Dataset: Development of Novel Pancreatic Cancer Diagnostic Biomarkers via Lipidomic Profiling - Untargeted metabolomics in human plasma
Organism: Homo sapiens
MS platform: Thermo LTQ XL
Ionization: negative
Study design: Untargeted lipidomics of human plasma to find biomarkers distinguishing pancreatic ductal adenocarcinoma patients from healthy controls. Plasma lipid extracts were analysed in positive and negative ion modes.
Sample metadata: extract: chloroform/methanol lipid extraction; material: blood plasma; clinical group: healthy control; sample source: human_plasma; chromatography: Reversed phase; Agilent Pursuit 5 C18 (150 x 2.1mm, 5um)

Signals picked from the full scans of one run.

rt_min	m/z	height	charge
12.45	201.1	5.5e4	-
12.48	859.7	3.1e4	-
12.55	201.1	5.9e4	-
12.68	243.2	5.3e4	-
12.69	215.2	4.9e4	-
12.73	201.1	6.1e4	-
12.96	684.6	1.6e5	1
12.96	694.6	7.7e4	1
12.96	711.6	4.3e4	-
13.04	169.0	2.6e4	-
13.23	187.1	5.7e4	-
13.23	159.1	3.2e4	-
13.24	169.0	2.5e4	-
13.40	187.1	5.5e4	-
13.51	285.2	4.0e4	-
13.51	138.0	3.0e4	-
13.51	313.3	3.0e4	-
13.65	327.3	2.6e4	-
13.73	187.1	4.5e4	-
13.86	316.9	2.5e4	-
13.87	243.2	4.3e4	-
13.95	187.1	5.0e4	-
14.00	159.1	2.7e4	-
14.20	187.1	5.3e4	-
14.21	243.2	4.3e4	-
14.27	169.0	2.1e4	-
14.28	187.1	4.8e4	-
14.34	316.9	2.6e4	-
15.01	243.2	4.6e4	-
15.16	159.1	3.0e4	-
15.32	243.2	3.8e4	-
15.50	169.0	2.4e4	-
15.82	243.2	4.6e4	-
15.82	316.9	2.6e4	-
16.21	187.1	5.8e4	-
16.22	299.3	3.5e4	-
16.22	313.3	2.8e4	-
16.23	159.1	2.8e4	-
16.23	316.9	2.6e4	-
16.44	316.9	2.3e4	-
